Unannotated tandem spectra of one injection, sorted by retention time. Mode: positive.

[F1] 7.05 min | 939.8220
Tall (over 20%) | 603.536	604.537	605.541
Medium (5 to 20%) | 87.036	149.130	265.253	315.159	318.177	339.287	523.406	619.538	635.268	781.841	885.794	886.798	887.775	921.816	937.593	937.649
Short (up to 5%) | 191.041	195.142	291.072	349.038	365.153	433.147	600.751	888.519	936.609

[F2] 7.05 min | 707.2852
Tall (over 20%) | 365.136	366.142
Medium (5 to 20%) | 87.039	99.075	117.089	185.117	195.138	233.175	234.828	262.907	269.180	284.265	337.092	679.459	705.563
Short (up to 5%) | 169.062	263.086	283.266	383.258	391.176	398.130	447.300	505.342	551.544	700.288	705.537

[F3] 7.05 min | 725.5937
Tall (over 20%) | 551.337	607.397	663.455	664.453	725.592
Medium (5 to 20%) | 87.039	101.091	125.124	194.768	228.814	262.139	264.015	337.103	383.154	423.656	469.345	481.400	495.281	496.282	532.844	544.363	551.276	552.332	608.386	665.466	668.516	685.432	723.749

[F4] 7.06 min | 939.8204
Tall (over 20%) | 603.532	604.541
Medium (5 to 20%) | 265.246	605.540	886.793
Short (up to 5%) | 619.530	885.777	922.814

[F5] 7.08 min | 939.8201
Tall (over 20%) | 603.535	604.539
Medium (5 to 20%) | 339.292	605.551	621.552	885.788
Short (up to 5%) | 622.543	886.810	939.834

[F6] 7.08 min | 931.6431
Tall (over 20%) | 931.644
Medium (5 to 20%) | 929.175	929.657
Short (up to 5%) | 115.063	157.097	159.101	251.193	255.222	309.131	432.094	445.244	445.277	447.277	452.292	524.463	533.143	575.624	619.419	619.527	621.442	735.487	749.453	756.957	886.093	909.029	912.194	928.666	929.228

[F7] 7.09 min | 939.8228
Tall (over 20%) | 603.535	604.537
Medium (5 to 20%) | 605.542	885.792
Short (up to 5%) | 339.289	619.517

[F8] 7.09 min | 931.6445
Tall (over 20%) | 931.647
Medium (5 to 20%) | 603.532	712.171	929.663
Short (up to 5%) | 87.040	117.083	143.146	175.151	206.136	239.224	273.174	291.845	351.230	360.767	487.317	563.370	679.980	737.492	778.390	849.435	853.600	864.926	911.569	920.773	928.145	928.641	929.153	929.750

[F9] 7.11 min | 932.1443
Tall (over 20%) | 932.143
Medium (5 to 20%) | 603.537	737.506	929.179	929.669	930.640
Short (up to 5%) | 148.040	157.104	157.122	183.037	215.144	235.157	273.695	302.205	331.733	349.701	377.224	480.077	505.341	527.201	619.529	795.469	853.602	911.630	928.155	928.654	930.155	930.544

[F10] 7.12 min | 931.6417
Tall (over 20%) | 931.642
Medium (5 to 20%) | 929.159	929.665
Short (up to 5%) | 186.123	215.139	273.183	273.212	282.175	299.112	302.211	331.188	389.250	447.287	505.322	621.423	650.133	679.461	720.310	737.490	796.536	812.480	853.552	880.089	910.042	923.699	927.700	928.155	929.227

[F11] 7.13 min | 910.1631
Tall (over 20%) | 101.092	108.081	117.089	137.104	157.120	175.131	176.135	195.145	204.155	233.174	234.177	262.193	271.200	291.219	292.221	349.757	387.277	425.309
Medium (5 to 20%) | 99.073	115.073	166.124	231.159	329.251	349.259	407.304	483.355	599.449	773.569

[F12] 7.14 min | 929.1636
Tall (over 20%) | 204.159	311.076	361.740	389.254	407.288	563.384	622.438	677.435	722.108	737.499	738.509	795.538	854.613	921.097	929.157
Medium (5 to 20%) | 179.066	235.147	244.156	295.068	339.284	374.115	388.225	514.860	533.362	563.427	564.398	679.466	796.529

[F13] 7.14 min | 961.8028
Tall (over 20%) | 961.801
Medium (5 to 20%) | 173.115	238.999	280.181	429.087	603.530	958.005	959.799
Short (up to 5%) | 87.039	186.797	239.238	252.070	355.152	356.061	371.106	455.203	477.005	576.238	576.505	599.346	604.555	616.263	642.068	883.131	936.983	949.114	952.154	958.116

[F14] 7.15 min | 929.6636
Tall (over 20%) | 81.027	117.081	157.121	175.130	186.128	206.135	244.164	355.061	368.240	447.294	505.340	561.355	563.380	679.470	737.488	795.545	929.662
Medium (5 to 20%) | 169.013	187.000	219.120	244.099	369.260	577.852	601.531	738.502	845.399	926.905	927.206

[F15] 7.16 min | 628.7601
Tall (over 20%) | 194.103	213.784	625.543	628.763
Medium (5 to 20%) | 115.072	117.084	149.068	156.077	157.102	189.101	195.009	195.102	203.094	232.110	299.026	311.248	319.672	320.171	340.161	473.315	521.277	545.230	567.913	599.319	611.160	619.908	625.516	626.448

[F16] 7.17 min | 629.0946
Tall (over 20%) | 629.096
Medium (5 to 20%) | 81.064	108.081	137.106	161.058	175.095	175.131	194.105	226.045	234.111	261.128	262.130	267.177	290.181	300.158	350.681	386.736	443.756	447.296	467.309	479.901	495.813	563.378	570.342	615.714	619.415	621.405	626.510

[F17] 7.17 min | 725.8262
Tall (over 20%) | 607.391	725.830
Medium (5 to 20%) | 99.075	117.086	135.080	233.171	237.221	293.684	309.272	337.099	364.253	365.124	386.222	473.276	474.279	487.325	495.263	505.330	517.996	608.391	663.453	664.461	685.432	686.424	686.459	692.296	722.597	723.378

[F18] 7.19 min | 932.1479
Tall (over 20%) | 932.145
Medium (5 to 20%) | 929.172	929.660
Short (up to 5%) | 81.024	87.037	99.081	117.086	176.134	186.128	251.039	273.244	313.207	447.310	476.335	505.300	506.336	537.480	603.538	621.416	678.442	679.446	680.481	766.561	795.527	796.542	854.595	911.619	930.178

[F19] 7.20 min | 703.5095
Tall (over 20%) | 108.083	115.071	117.087	175.133	195.146	233.173	365.137
Medium (5 to 20%) | 99.077	118.095	137.101	159.137	166.124	176.134	251.181	262.198	291.224	298.278	323.094	349.258	360.110	366.150	375.937	385.187	418.216	419.181	549.503	669.656	682.405

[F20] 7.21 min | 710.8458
Tall (over 20%) | 166.124	186.123	365.134	366.134	707.581
Medium (5 to 20%) | 81.025	99.075	101.093	117.090	137.103	157.117	175.129	176.791	195.147	195.802	196.151	215.124	215.143	233.174	235.066	235.215	299.155	331.218	542.390	621.408	679.454	707.471	708.583

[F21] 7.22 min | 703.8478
Tall (over 20%) | 117.088	175.131	233.176	365.135	366.144
Medium (5 to 20%) | 87.034	99.073	101.093	102.085	108.082	115.072	116.075	118.090	157.121	166.122	173.112	195.152	204.158	228.170	231.164	253.193	289.209	291.216	292.223	302.125	349.252	483.345	665.020

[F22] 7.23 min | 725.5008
Tall (over 20%) | 663.458	664.457	725.496
Medium (5 to 20%) | 99.075	115.072	117.084	175.065	193.769	214.788	233.110	233.138	233.172	247.838	248.163	255.232	284.266	305.860	306.204	325.213	380.239	389.263	495.269	551.334	607.399	608.397	669.474	677.451	685.450

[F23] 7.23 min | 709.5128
Tall (over 20%) | 117.086	195.149	365.137	366.141
Medium (5 to 20%) | 99.073	101.093	115.962	123.080	137.101	166.128	175.131	176.138	185.115	186.123	215.145	233.177	234.832	253.198	357.260	425.311	427.291	447.297	621.421	707.483	707.578
Short (up to 5%) | 204.149	235.156	407.296

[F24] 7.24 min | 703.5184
Tall (over 20%) | 108.081	117.088	137.103	233.167	365.136	366.139
Medium (5 to 20%) | 87.033	99.037	99.075	101.053	101.092	115.072	157.116	175.123	176.132	204.150	231.159	233.189	248.992	283.266	291.217	309.241	309.279	426.321	536.412	600.445	643.637	665.033

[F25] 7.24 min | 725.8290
Tall (over 20%) | 551.330	663.459	725.831
Medium (5 to 20%) | 108.082	117.088	137.109	166.128	175.126	193.767	204.097	204.147	232.105	233.132	233.176	365.137	409.262	410.280	467.308	495.272	496.330	537.488	607.395	663.970	664.471	665.450	680.473	685.430	686.428

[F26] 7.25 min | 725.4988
Tall (over 20%) | 663.455	664.454	725.497
Medium (5 to 20%) | 117.090	133.083	157.121	159.137	174.069	231.163	233.172	244.163	247.830	282.732	291.219	305.870	307.102	365.140	409.241	473.278	496.261	496.322	526.358	554.372	607.392	608.399	621.422	685.436	701.557

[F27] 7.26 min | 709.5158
Tall (over 20%) | 117.087	365.135	366.138	707.589
Medium (5 to 20%) | 108.082	137.103	151.070	157.100	157.121	166.150	175.131	186.127	195.147	195.804	215.144	228.992	233.174	234.841	243.153	273.186	337.241	389.250	401.263	487.325	505.328	551.509	679.457	707.487

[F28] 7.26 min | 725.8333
Tall (over 20%) | 725.831
Medium (5 to 20%) | 99.075	117.087	123.077	175.131	193.773	204.154	215.142	233.169	267.171	291.219	438.283	447.293	496.329	505.332	551.325	607.395	608.392	663.448	664.449	664.481	679.453	685.429	724.184
Short (up to 5%) | 203.092	207.781	286.855	318.183

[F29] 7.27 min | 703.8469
Tall (over 20%) | 108.083	115.074	117.088	137.105	175.130	291.213	365.139
Medium (5 to 20%) | 87.037	101.090	116.079	118.086	157.119	159.136	165.156	166.128	204.154	231.162	233.172	262.711	272.093	283.260	366.130	425.311	461.328	483.363	541.398	560.846	622.036

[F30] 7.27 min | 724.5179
Tall (over 20%) | 117.088	157.122	175.129	176.134	233.176	251.815	277.840	325.216	337.100	357.202	383.268	400.254	438.780	495.273	496.337	530.321	551.332	551.574	607.394	608.402	646.616	663.448	664.445	665.453	685.454	720.491	720.893	724.508

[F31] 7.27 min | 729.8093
Tall (over 20%) | 725.824	726.163	726.496
Medium (5 to 20%) | 117.086	145.061	224.166	234.108	292.213	307.081	345.127	372.006	537.277	547.435	634.065	679.453	680.460	685.430	711.514	724.965	725.369	725.487	725.889	726.608	726.848	727.165	727.387	727.577	729.808

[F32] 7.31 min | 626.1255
Tall (over 20%) | 623.033	624.032
Medium (5 to 20%) | 622.030

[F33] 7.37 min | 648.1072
Tall (over 20%) | 337.105	648.109
Medium (5 to 20%) | 338.107

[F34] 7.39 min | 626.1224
Tall (over 20%) | 623.032
Medium (5 to 20%) | 622.028	624.036
Short (up to 5%) | 289.941	541.012

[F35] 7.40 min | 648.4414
Tall (over 20%) | 337.105	648.444
Medium (5 to 20%) | 338.106
Short (up to 5%) | 157.120

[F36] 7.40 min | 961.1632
Tall (over 20%) | 961.167
Medium (5 to 20%) | 958.186	959.192
Short (up to 5%) | 101.056	151.032	155.065	173.014	274.130	338.062	429.174	476.332	538.899	549.417	561.367	575.123	698.872	712.051	714.153	725.480	737.499	768.253	795.589	831.468	854.587	924.317	939.117	958.691	959.651

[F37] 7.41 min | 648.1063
Tall (over 20%) | 337.106	338.111	648.106
Short (up to 5%) | 137.105

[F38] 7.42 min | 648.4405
Tall (over 20%) | 337.104	648.440
Medium (5 to 20%) | 338.110

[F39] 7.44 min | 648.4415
Tall (over 20%) | 337.103	648.443
Medium (5 to 20%) | 338.108

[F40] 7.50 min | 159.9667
Tall (over 20%) | 90.971	117.956
Medium (5 to 20%) | 75.046	108.981	118.061	118.958	131.971	135.084	135.968	141.954	148.958	148.975

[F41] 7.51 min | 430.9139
Tall (over 20%) | 158.961	226.950
Medium (5 to 20%) | 90.972	111.070	216.921	224.914	230.898	240.905	249.022	252.061	306.058	308.950	309.078	334.093	335.086	338.108	351.092	365.139	379.794	404.861	428.305	429.120	429.172	429.251

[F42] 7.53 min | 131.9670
Tall (over 20%) | 121.962
Medium (5 to 20%) | 90.939	97.006	108.912	113.958	116.968	119.009	120.959	126.964
Short (up to 5%) | 90.900	98.956	122.959	125.961

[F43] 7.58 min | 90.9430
Tall (over 20%) | 86.999	88.000
Medium (5 to 20%) | 77.993	78.993	81.933	85.019	87.098	90.940

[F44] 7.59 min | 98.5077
Tall (over 20%) | 86.999	96.005
Medium (5 to 20%) | 77.996	78.994	88.997	90.943	97.004
Short (up to 5%) | 82.059

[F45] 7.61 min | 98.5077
Tall (over 20%) | 87.001	96.004
Medium (5 to 20%) | 87.999	88.947	88.993	90.941	94.003	97.005

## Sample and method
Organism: Homo sapiens
Mass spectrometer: maXis
Material: skin
Clinical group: healthy
Title: DrugMetabolism
Keywords: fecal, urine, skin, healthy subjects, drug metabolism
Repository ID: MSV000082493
